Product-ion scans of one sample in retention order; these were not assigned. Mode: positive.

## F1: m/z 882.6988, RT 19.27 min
Mass & Intensity \\
579.456 & 100 \\
882.694 & 89 \\
547.467 & 57 \\
575.498 & 47 \\
551.497 & 44 \\
563.460 & 41 \\
591.492 & 32 \\
249.183 & 26 \\
575.424 & 25 \\
591.421 & 23 \\
580.460 & 23 \\
267.193 & 18 \\
313.272 & 18 \\
263.235 & 15 \\
561.450 & 13 \\
495.397 & 12 \\
109.100 & 12 \\
576.499 & 12 \\
239.234 & 11 \\
251.196 & 11 \\
548.469 & 10 \\
95.085 & 10 \\
505.349 & 9 \\
557.414 & 8 \\
564.462 & 8 \\
592.494 & 8 \\
813.646 & 8 \\
137.095 & 7 \\

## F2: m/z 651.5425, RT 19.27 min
Mass & Intensity \\
175.146 & 100 \\
189.164 & 83 \\
147.119 & 45 \\
159.127 & 44 \\
191.174 & 41 \\
203.177 & 32 \\
365.316 & 32 \\
651.552 & 29 \\
423.364 & 25 \\
123.119 & 25 \\
161.132 & 24 \\
187.144 & 24 \\
424.367 & 22 \\
405.346 & 22 \\
191.201 & 20 \\
163.151 & 19 \\
133.097 & 16 \\
201.161 & 16 \\
119.083 & 15 \\
175.116 & 15 \\
107.084 & 14 \\
135.115 & 12 \\
379.324 & 12 \\
205.194 & 12 \\
634.571 & 12 \\
173.133 & 11 \\
232.918 & 11 \\
267.164 & 11 \\

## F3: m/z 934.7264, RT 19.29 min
Mass & Intensity \\
121.100 & 100 \\
95.083 & 93 \\
934.715 & 77 \\
656.273 & 68 \\
235.204 & 65 \\
81.071 & 65 \\
545.460 & 64 \\
109.102 & 63 \\
491.362 & 61 \\
93.069 & 57 \\
489.357 & 51 \\
159.116 & 50 \\
123.115 & 50 \\
147.114 & 49 \\
187.148 & 49 \\
291.198 & 48 \\
311.252 & 47 \\
79.054 & 47 \\
865.697 & 41 \\
135.119 & 41 \\
145.102 & 41 \\
613.476 & 41 \\
161.094 & 40 \\
251.190 & 39 \\
219.176 & 38 \\
465.318 & 38 \\
157.097 & 37 \\
137.099 & 37 \\

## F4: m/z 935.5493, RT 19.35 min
Mass & Intensity \\
935.546 & 100 \\
638.270 & 13 \\
534.264 & 6 \\
503.239 & 4 \\
95.086 & 3 \\
579.251 & 3 \\
121.098 & 3 \\
133.101 & 3 \\
109.101 & 3 \\
163.148 & 3 \\
135.116 & 3 \\
850.693 & 2 \\
849.687 & 2 \\
312.261 & 2 \\
606.238 & 2 \\
607.246 & 2 \\
465.354 & 2 \\
311.254 & 2 \\
275.200 & 2 \\
637.253 & 2 \\
595.462 & 2 \\
504.242 & 2 \\
639.271 & 2 \\
580.263 & 2 \\
173.130 & 2 \\
277.213 & 2 \\
107.084 & 2 \\
596.471 & 2 \\

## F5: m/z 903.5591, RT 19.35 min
Mass & Intensity \\
903.558 & 100 \\
625.257 & 14 \\
675.316 & 9 \\
624.256 & 5 \\
593.269 & 4 \\
565.240 & 2 \\
626.267 & 2 \\
676.318 & 2 \\
423.347 & 2 \\
177.055 & 2 \\
83.088 & 2 \\
289.176 & 2 \\
592.262 & 2 \\
229.163 & 2 \\
396.167 & 1 \\
295.210 & 1 \\
383.330 & 1 \\
229.139 & 1 \\
885.529 & 1 \\
117.087 & 1 \\
676.359 & 1 \\
594.294 & 1 \\
625.337 & 1 \\
608.241 & 1 \\
191.183 & 1 \\
177.826 & 1 \\
81.067 & 1 \\
336.188 & 1 \\

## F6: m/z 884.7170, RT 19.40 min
Mass & Intensity \\
495.403 & 100 \\
884.716 & 87 \\
547.471 & 73 \\
563.466 & 50 \\
799.678 & 35 \\
507.367 & 30 \\
559.433 & 29 \\
95.086 & 22 \\
251.199 & 22 \\
496.407 & 22 \\
543.438 & 20 \\
491.370 & 20 \\
313.273 & 18 \\
548.476 & 18 \\
239.235 & 18 \\
465.392 & 16 \\
815.677 & 13 \\
109.101 & 13 \\
135.116 & 12 \\
81.070 & 12 \\
800.681 & 12 \\
409.293 & 11 \\
509.419 & 11 \\
729.600 & 11 \\
564.471 & 10 \\
505.387 & 9 \\
123.117 & 9 \\
235.204 & 9 \\

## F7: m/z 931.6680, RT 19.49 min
Mass & Intensity \\
309.149 & 100 \\
310.152 & 38 \\
407.223 & 35 \\
291.139 & 34 \\
425.233 & 26 \\
327.160 & 24 \\
408.227 & 23 \\
281.153 & 23 \\
426.239 & 18 \\
263.143 & 13 \\
328.165 & 11 \\
292.142 & 11 \\
311.161 & 11 \\
523.306 & 10 \\
99.081 & 10 \\
541.317 & 9 \\
71.086 & 8 \\
282.158 & 8 \\
327.195 & 7 \\
235.110 & 7 \\
931.668 & 7 \\
153.093 & 6 \\
443.245 & 6 \\
293.160 & 5 \\
389.209 & 5 \\
542.327 & 5 \\
524.307 & 5 \\
273.127 & 5 \\

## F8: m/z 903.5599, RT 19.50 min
Mass & Intensity \\
903.567 & 100 \\
575.267 & 24 \\
661.306 & 16 \\
576.269 & 5 \\
885.553 & 5 \\
662.308 & 4 \\
593.277 & 3 \\
660.296 & 3 \\
515.245 & 2 \\
886.554 & 2 \\
625.275 & 1 \\
869.558 & 1 \\
520.242 & 1 \\
516.250 & 1 \\
635.291 & 1 \\

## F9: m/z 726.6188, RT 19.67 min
Mass & Intensity \\
591.498 & 100 \\
397.368 & 83 \\
551.466 & 64 \\
335.261 & 56 \\
261.220 & 52 \\
351.249 & 30 \\
675.594 & 28 \\
592.497 & 16 \\
277.216 & 14 \\
423.360 & 14 \\
109.100 & 14 \\
552.467 & 13 \\
657.582 & 13 \\
398.369 & 12 \\
149.133 & 11 \\
267.196 & 11 \\
81.072 & 9 \\
336.266 & 8 \\
243.212 & 8 \\
159.116 & 8 \\
95.084 & 7 \\
163.145 & 6 \\
161.133 & 6 \\
189.160 & 5 \\
119.086 & 5 \\
407.370 & 5 \\
233.228 & 5 \\
85.102 & 5 \\

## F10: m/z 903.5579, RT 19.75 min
Mass & Intensity \\
903.561 & 100 \\
625.268 & 32 \\
575.267 & 17 \\
593.244 & 11 \\
626.281 & 8 \\
520.246 & 7 \\
606.289 & 7 \\
885.544 & 5 \\
576.276 & 4 \\
547.263 & 3 \\
594.263 & 3 \\
624.252 & 3 \\
519.257 & 3 \\
661.296 & 3 \\
604.287 & 3 \\
161.127 & 2 \\
117.091 & 2 \\
423.361 & 2 \\
107.088 & 2 \\
177.057 & 2 \\
261.220 & 2 \\
150.093 & 2 \\
189.122 & 2 \\
886.562 & 2 \\
592.261 & 1 \\
233.158 & 1 \\
127.112 & 1 \\
203.184 & 1 \\

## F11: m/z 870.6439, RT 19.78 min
Mass & Intensity \\
311.163 & 100 \\
293.152 & 48 \\
329.175 & 28 \\
265.156 & 17 \\
455.278 & 14 \\
312.167 & 14 \\
283.170 & 12 \\
171.081 & 10 \\
153.090 & 9 \\
237.126 & 8 \\
294.156 & 7 \\
193.088 & 7 \\
496.409 & 7 \\
548.472 & 7 \\
593.422 & 7 \\
495.404 & 6 \\
409.235 & 6 \\
547.472 & 6 \\
197.131 & 5 \\
269.157 & 5 \\
223.112 & 5 \\
437.271 & 5 \\
719.517 & 4 \\
565.384 & 4 \\
255.100 & 4 \\
151.112 & 4 \\
209.093 & 4 \\
483.306 & 4 \\

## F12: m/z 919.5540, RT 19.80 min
Mass & Intensity \\
919.560 & 100 \\
591.262 & 49 \\
592.258 & 14 \\
677.300 & 9 \\
623.244 & 4 \\
559.243 & 4 \\
261.220 & 3 \\
531.230 & 3 \\
257.188 & 3 \\
678.299 & 3 \\
135.123 & 3 \\
233.178 & 3 \\
117.088 & 3 \\
591.345 & 3 \\
217.191 & 2 \\
107.083 & 2 \\
192.181 & 2 \\
491.301 & 2 \\
121.098 & 2 \\
151.108 & 2 \\
99.079 & 2 \\
885.632 & 2 \\
108.087 & 2 \\
187.140 & 2 \\
425.366 & 2 \\
93.069 & 2 \\
659.284 & 2 \\
175.138 & 2 \\

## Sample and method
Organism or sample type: Euphorbia cyparissias
Acquired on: Maxis II q-TOF
Study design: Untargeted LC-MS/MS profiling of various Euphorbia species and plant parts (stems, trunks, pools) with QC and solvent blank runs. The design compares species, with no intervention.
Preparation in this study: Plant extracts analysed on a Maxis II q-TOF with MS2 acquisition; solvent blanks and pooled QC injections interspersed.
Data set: Various plant parts
